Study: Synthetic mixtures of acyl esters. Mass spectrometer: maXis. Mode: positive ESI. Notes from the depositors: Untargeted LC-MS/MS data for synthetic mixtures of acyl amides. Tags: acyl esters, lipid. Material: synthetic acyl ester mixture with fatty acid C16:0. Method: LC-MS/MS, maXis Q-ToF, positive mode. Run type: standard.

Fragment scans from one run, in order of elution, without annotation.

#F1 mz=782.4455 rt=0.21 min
m/z  rel. int.
196.8650  300
198.8605  292
200.8591  75
254.8237  734
256.8217  1000
258.8185  475
260.8137  72
312.7816  166
314.7809  409
316.7773  218
318.7765  77
370.7400  153
372.7379  429
374.7339  337
376.7318  77
428.7035  179
430.6974  506
432.6931  623
434.6900  247
486.6627  56
488.6542  209
490.6519  267
546.6150  80
548.6096  176
550.6111  198
606.5668  113
608.5678  107
664.5347  52

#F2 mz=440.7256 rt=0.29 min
m/z  rel. int.
196.8676  496
198.8601  366
200.8599  231
206.8954  254
208.8923  194
254.8237  201
256.8215  355
325.1977  142
361.2676  123
363.0759  1000
363.1631  130
364.0789  215
438.2412  479
439.1895  129

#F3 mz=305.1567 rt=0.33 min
m/z  rel. int.
146.0433  22
152.9444  1000
155.9312  35
165.0072  54
170.9551  896
173.9415  24
183.0173  25
188.9657  627
189.0429  28
206.9752  41
212.2384  101
230.9588  87
233.1493  35
244.0850  21
248.9721  34
262.0953  35
303.1453  27
305.1556  215

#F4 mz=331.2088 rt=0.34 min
m/z  rel. int.
152.9508  75
152.9668  98
156.0304  45
158.9525  108
172.8725  103
172.9123  105
174.8698  59
174.9098  56
175.9937  41
176.9109  236
177.9123  46
178.9073  41
178.9460  246
180.9435  43
188.9258  58
190.9248  159
192.0511  44
192.9253  80
194.9212  141
196.9547  297
198.9593  42
209.0621  60
210.0498  59
218.9570  129
240.2694  165
259.1133  76
329.1956  69
331.2078  1000

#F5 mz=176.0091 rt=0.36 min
m/z  rel. int.
146.0072  1000
147.0049  194
152.9884  186
156.9758  69
159.0058  353
160.9839  51

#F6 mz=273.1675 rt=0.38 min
m/z  rel. int.
150.9996  422
157.0113  194
164.9592  65
165.0201  64
166.9945  835
179.0282  59
181.0141  61
185.0066  594
186.9998  48
194.9904  835
196.9864  63
212.0363  66
213.0032  163
273.1670  1000

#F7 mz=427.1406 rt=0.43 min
m/z  rel. int.
157.0114  125
165.0153  114
177.0505  68
181.0110  358
183.0073  52
191.0598  134
192.0589  68
193.0623  72
199.0202  204
209.0676  128
211.0588  153
235.0581  675
236.0596  47
237.0548  54
251.0755  48
252.0844  45
253.0685  1000
254.0708  70
255.0621  48
269.0896  107
271.0842  71
281.1402  124
318.1819  45
331.1252  74
347.1408  57
355.2649  255
369.2053  249
373.2746  66

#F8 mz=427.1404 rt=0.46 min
m/z  rel. int.
155.0211  75
157.0075  73
165.0162  136
181.0107  453
191.0570  84
199.0205  226
209.0698  268
210.0726  61
211.0641  80
227.1150  43
233.0690  44
235.0578  695
236.0596  54
247.1092  49
251.0800  73
253.0688  1000
254.0730  114
269.0972  66
269.1390  42
281.1343  41
287.1370  57
331.1118  66
335.1659  50
347.1450  55
353.1825  55
355.2654  249
356.2688  49
369.2050  181

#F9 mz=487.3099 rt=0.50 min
m/z  rel. int.
145.0997  42
159.1180  81
173.1339  40
185.1311  50
199.1465  40
211.1466  44
213.1639  72
215.1740  36
227.1438  40
227.1805  69
235.1701  32
241.1975  27
245.1541  76
247.1714  46
255.2077  37
259.1707  68
263.1762  28
269.1338  32
319.2456  38
337.2460  60
355.2628  1000
356.2660  261
369.2832  45
373.2733  105
374.2755  33
425.2659  60

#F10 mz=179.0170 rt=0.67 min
m/z  rel. int.
157.0080  98
159.0067  1000
174.9850  179
177.0173  53

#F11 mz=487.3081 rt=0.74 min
m/z  rel. int.
145.0995  36
147.1171  36
157.1013  23
159.1178  70
173.1318  35
199.1498  42
209.1305  42
213.1637  98
215.1773  22
225.1595  22
227.1432  30
227.1795  42
245.1544  53
246.1570  36
254.2011  23
259.1663  27
261.1816  22
273.1841  22
313.2139  26
319.2416  66
337.2532  53
355.2624  1000
356.2670  262
357.2654  27
369.2809  25
373.2753  112
374.2761  27
425.2619  24

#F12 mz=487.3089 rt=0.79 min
m/z  rel. int.
159.1174  45
167.1056  25
185.1306  28
187.1468  27
199.1465  47
209.1327  23
211.1473  25
213.1624  70
227.1407  40
227.1810  50
245.1528  62
246.1594  25
247.1670  25
261.1836  28
273.1851  29
337.2529  69
338.2509  28
355.2637  1000
356.2657  290
357.2669  57
373.2734  135
374.2769  65

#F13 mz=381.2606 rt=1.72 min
m/z  rel. int.
171.0623  344
173.0792  50
291.2105  53
381.2641  1000

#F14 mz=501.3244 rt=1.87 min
m/z  rel. int.
145.0988  34
147.1166  31
157.1022  27
159.0061  41
159.1170  73
185.1326  28
199.1507  53
209.1322  26
213.1626  89
215.1799  38
227.1418  82
227.1794  49
228.1432  26
259.1702  29
301.1683  28
319.2437  96
337.2574  88
338.2585  37
363.1745  28
369.2793  1000
370.2827  287
371.2788  35
387.2886  129
388.2990  25
403.2281  27
421.2337  80
422.2373  33
423.2549  81

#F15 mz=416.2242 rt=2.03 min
m/z  rel. int.
152.0587  42
153.0702  33
165.0673  33
166.0756  29
167.0871  53
217.0770  38
233.0337  39
241.1094  35
247.0481  60
265.0666  34
299.2116  34
319.1985  68
321.2078  51
337.2030  128
338.2147  31
339.2181  66
341.0941  1000
342.0958  48
353.1720  37
355.1118  107
355.2113  81
357.2495  66

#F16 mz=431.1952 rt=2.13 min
m/z  rel. int.
147.0183  56
159.0112  95
165.0715  48
213.1658  54
242.1053  54
247.0549  49
261.0682  89
319.1986  74
333.1570  77
335.1680  204
336.1712  69
337.1848  73
353.1785  204
354.1807  129
355.1100  1000
355.1889  67
356.1102  122
369.2062  105

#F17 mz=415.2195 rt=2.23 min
m/z  rel. int.
149.1334  66
165.0720  86
171.1117  60
171.1397  56
223.1055  54
228.0993  67
229.0423  48
259.1275  66
265.0609  77
319.2042  102
337.2075  235
339.2205  179
341.0943  1000
353.1726  68
355.1082  312
355.2144  247
356.1099  49
357.2730  53
373.2322  54
413.3307  68

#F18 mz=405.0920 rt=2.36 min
m/z  rel. int.
153.0687  87
154.0726  23
215.0257  30
233.0364  126
251.0473  60
325.1994  26
327.0781  1000
328.0828  225
329.0830  27

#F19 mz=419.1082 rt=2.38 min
m/z  rel. int.
152.0600  45
153.0683  31
165.0673  22
167.0846  22
228.0928  39
243.1163  31
247.0506  103
248.0532  25
265.0602  47
283.1553  33
301.1665  33
319.2035  20
339.2213  41
340.2228  30
341.0939  1000
342.0616  22
342.0960  229
343.0955  40
403.2294  21

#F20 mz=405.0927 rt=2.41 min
m/z  rel. int.
152.0617  34
153.0685  91
215.0262  47
228.0936  28
229.1028  23
233.0363  109
251.0479  67
325.1991  24
327.0785  1000
328.0821  202
329.0880  27

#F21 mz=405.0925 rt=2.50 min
m/z  rel. int.
152.0624  42
153.0694  89
215.0244  37
228.0914  30
229.1033  22
233.0372  136
251.0468  80
327.0783  1000
328.0815  201
329.0855  29

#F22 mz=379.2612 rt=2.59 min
m/z  rel. int.
153.1611  126
157.0142  54
165.0703  82
167.1812  54
175.1477  63
179.0773  61
193.0991  176
207.1185  180
209.2242  165
217.1953  146
219.2091  125
221.1287  194
235.1484  101
237.2212  105
245.2262  67
265.2531  64
283.1557  71
289.1930  67
291.2082  872
292.2099  158
299.1704  118
317.1886  112
319.2048  1000
320.2080  218
343.2287  52

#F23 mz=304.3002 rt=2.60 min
m/z  rel. int.
146.9792  54
146.9991  82
165.0053  198
167.0037  61
183.0204  107
191.1811  98
212.2371  1000
213.2425  116
225.0196  77
226.2161  63
228.2329  186
304.3018  613

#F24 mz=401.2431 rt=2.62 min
m/z  rel. int.
149.1316  98
152.0627  50
153.0693  53
167.0860  108
175.0159  48
215.1802  46
223.0782  55
228.0921  50
247.0507  50
296.2972  127
321.2318  192
323.2515  73
324.2482  54
339.1562  67
339.2355  83
340.2424  64
341.0935  1000
341.1823  50
341.2522  79
342.0952  146
359.1943  266
360.2087  85
399.3106  51
401.2447  208

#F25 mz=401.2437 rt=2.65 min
m/z  rel. int.
152.0611  71
163.1472  64
228.0940  50
247.0506  65
265.0621  60
296.2852  42
321.2312  297
322.2291  101
323.2221  55
323.2536  82
339.2384  71
341.0937  1000
341.1899  71
342.0974  289
343.0926  43
357.1818  54
359.1967  273
359.2708  55
401.2428  235

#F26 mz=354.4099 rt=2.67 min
m/z  rel. int.
147.1176  31
152.0615  59
165.0688  90
166.0742  40
167.0828  39
229.0414  82
242.1083  43
247.0505  80
255.0498  32
265.0641  83
298.3412  57
341.0948  89
354.4096  1000

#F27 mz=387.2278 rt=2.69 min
m/z  rel. int.
152.9456  55
154.9853  87
225.0414  73
248.9700  56
345.1443  47
345.1808  1000
346.1856  176
369.1252  76
385.2270  50
387.2297  272

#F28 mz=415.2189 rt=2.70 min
m/z  rel. int.
147.1167  25
149.1356  40
151.1091  37
152.0618  53
165.0714  48
167.0884  50
175.0157  30
181.1109  26
207.1371  25
228.0932  63
233.0372  35
241.1095  63
247.0569  49
259.1237  83
265.0657  55
319.1926  82
321.2088  60
337.2028  285
338.2115  38
339.2239  52
341.0935  1000
355.1066  133
355.2154  152
356.2220  37
357.2293  26
357.2842  59
413.2418  30
413.3249  86

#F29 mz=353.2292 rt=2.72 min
m/z  rel. int.
152.0594  815
153.0712  284
165.0711  668
166.0772  1000
167.0850  282
229.0399  287
247.0511  309
265.0629  583
298.3489  710
353.2281  409

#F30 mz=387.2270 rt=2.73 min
m/z  rel. int.
149.1316  38
152.9424  37
154.9814  39
185.1326  33
281.2027  41
337.2073  45
345.1807  1000
346.1848  193
369.1345  36
387.2279  234

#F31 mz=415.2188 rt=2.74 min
m/z  rel. int.
149.1305  48
152.0610  48
161.1327  29
165.0701  65
167.0864  49
201.1661  25
223.0957  28
228.0915  51
229.0393  52
241.1101  32
243.2085  22
247.0529  65
251.0477  38
259.1199  32
265.0612  36
319.1987  80
337.2051  309
338.2131  80
339.2181  54
341.0942  1000
355.1099  108
355.2181  134
356.1139  32
356.2200  22
357.2349  22
357.2774  41
373.2155  43
413.3337  32

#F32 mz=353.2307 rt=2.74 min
m/z  rel. int.
149.0238  512
152.0612  926
165.0695  1000
166.0764  820
167.0822  426
181.0991  359
242.1067  754
247.0494  863
261.0650  621
265.0648  523
279.0763  422
298.3494  379
353.2278  367

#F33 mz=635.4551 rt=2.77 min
m/z  rel. int.
165.0895  24
209.0802  29
237.1083  24
241.1110  40
259.1212  123
279.1576  23
293.1703  24
295.1157  27
295.1545  28
297.1339  33
297.2448  30
319.2023  42
321.2384  61
335.2582  29
337.1272  25
337.2059  387
338.2102  42
339.2131  55
341.0947  904
342.1001  60
345.1843  39
353.2255  37
355.2164  1000
356.2192  162
357.2260  41
373.2277  126
496.3124  24
635.4576  66

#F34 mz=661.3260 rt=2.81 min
m/z  rel. int.
321.2406  1000
322.2427  198
323.2495  30
363.0754  442
363.2893  24
364.0782  80
365.1330  24
367.2477  40

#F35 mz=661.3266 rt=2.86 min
m/z  rel. int.
157.1195  20
181.0870  21
256.2637  49
319.2248  39
321.1280  23
321.2401  1000
322.2430  189
323.1449  29
323.2165  85
323.2516  123
324.2234  37
339.2305  22
355.2104  36
363.0764  666
363.2863  41
364.0801  135
367.2460  21

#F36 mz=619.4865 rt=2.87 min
m/z  rel. int.
206.9694  39
247.9299  59
274.9315  58
279.1167  39
281.1362  45
289.9448  80
290.9288  40
321.2380  86
323.2505  59
331.9532  89
339.2361  57
341.0949  52
351.9575  107
352.9556  38
353.9607  48
363.0776  42
393.9716  194
413.9804  111
415.9719  106
455.9899  143
457.9846  50
475.9959  251
477.9892  370
478.9877  52
540.0057  1000
541.0126  91
558.0179  269
617.3711  53

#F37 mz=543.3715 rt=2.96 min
m/z  rel. int.
145.1007  30
147.1185  41
149.1332  36
159.1162  49
161.1313  61
185.1371  33
199.1486  72
211.1478  65
213.1626  99
227.1452  64
227.1797  41
228.1491  27
229.1516  26
241.1953  70
245.1529  68
295.2430  41
303.2383  35
304.2362  40
319.2414  88
337.2539  202
338.2552  49
355.2647  44
411.3252  1000
412.3303  295
413.3325  51
429.3364  110
430.3368  56
543.3787  38

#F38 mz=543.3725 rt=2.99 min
m/z  rel. int.
145.1018  50
147.1177  45
157.0997  56
159.1176  46
161.1355  55
175.1113  40
185.1312  58
199.1464  48
209.1333  60
211.1505  50
213.1638  90
225.1665  32
227.1434  63
227.1785  54
241.1575  41
241.1987  33
245.1557  63
249.1861  32
303.2263  40
319.2422  104
337.2534  232
338.2604  41
355.2651  64
411.3260  1000
412.3298  289
413.3310  44
429.3349  214
430.3421  62

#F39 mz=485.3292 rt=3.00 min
m/z  rel. int.
197.0747  220
209.1299  234
227.1797  261
255.1161  285
337.2575  293
411.3231  1000
412.3306  527
422.2542  264

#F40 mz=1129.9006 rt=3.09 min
m/z  rel. int.
149.1321  26
177.1615  45
195.1373  48
209.1540  25
223.1722  24
249.1857  36
263.2024  68
303.2350  20
323.2758  46
324.2783  20
341.2852  129
342.2842  28
359.2951  1000
360.2990  296
361.2972  21

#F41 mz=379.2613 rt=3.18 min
m/z  rel. int.
149.1311  258
151.1489  40
153.1271  46
155.1454  31
163.1491  114
164.1493  32
177.1629  52
179.0785  25
195.1735  29
219.2093  167
220.2155  50
237.2208  1000
238.2258  242
239.2318  46
247.2410  31
265.2530  27
283.2657  48
291.2060  71
319.2008  86
321.2021  32
339.2210  65
340.2171  24
357.2319  31
377.0869  58

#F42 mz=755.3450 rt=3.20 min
m/z  rel. int.
283.2640  20
321.2500  22
323.2563  1000
324.2608  159
355.1118  29
355.2633  22
357.2814  23
359.1979  172
367.2467  85
368.2531  25
377.0886  22
395.2746  31
399.2313  29
399.3237  27
401.2443  523
402.2428  118
409.2899  76
415.2669  23
453.2845  24
455.3086  70
457.3264  60
677.3433  21

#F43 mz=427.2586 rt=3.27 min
m/z  rel. int.
147.0180  1000
213.1849  117
324.3205  73
325.3309  45
345.1805  135
349.1791  45
365.1904  42
367.1873  282
368.1877  54
369.1220  61
387.2286  323
388.2262  44
425.2231  71
425.2925  84
427.2647  52

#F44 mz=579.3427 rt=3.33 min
m/z  rel. int.
147.0182  89
207.1006  24
213.1630  22
223.0640  21
254.2086  26
263.2368  33
321.2426  28
355.2633  84
357.2778  27
363.2866  30
455.3135  1000
456.3169  303
457.3185  46
473.3247  82
474.3257  38
525.3906  30
577.3559  27
579.3459  158

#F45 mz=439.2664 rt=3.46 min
m/z  rel. int.
165.1266  62
171.1401  51
269.1363  393
270.1346  104
307.1884  387
308.1916  162
359.1908  68
363.2849  79
381.1920  59
401.2430  86
437.3176  76
439.2697  1000

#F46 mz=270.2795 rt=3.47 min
m/z  rel. int.
241.1107  26
259.1234  40
270.2803  1000

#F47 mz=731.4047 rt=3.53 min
m/z  rel. int.
363.2871  1000
364.2915  240
365.2954  28
366.3004  25
367.2451  30
391.1078  235
392.1094  54
395.2737  30

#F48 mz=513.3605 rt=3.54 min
m/z  rel. int.
147.1161  62
161.1314  91
163.1463  84
167.1419  57
175.1542  66
195.1391  59
215.1788  145
235.1375  55
256.2636  1000
257.2661  230
357.2788  243
358.2822  90
399.3269  232
400.3316  169
401.3308  61
511.3188  56

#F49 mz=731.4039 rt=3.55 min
m/z  rel. int.
363.2873  1000
364.2906  217
365.2947  32
367.2438  35
391.1068  238
392.1102  51

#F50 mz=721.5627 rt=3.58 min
m/z  rel. int.
153.1250  21
183.1006  31
237.2188  21
307.1882  26
336.2606  22
354.4091  32
355.2650  35
356.2708  24
363.2864  618
364.2907  180
367.2484  96
379.1713  34
379.2847  65
381.2612  1000
382.2676  202
383.2575  22
395.2771  41
399.3236  36
409.2960  31
423.2950  30

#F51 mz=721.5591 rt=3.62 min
m/z  rel. int.
211.1337  23
339.2361  32
355.2640  22
363.2874  425
364.2891  133
365.2882  28
367.2473  126
368.2463  20
377.3143  22
378.3152  24
379.1688  21
379.2878  52
381.2040  28
381.2607  1000
382.2652  213
383.2702  54
395.2735  38
409.2908  24
423.3060  21
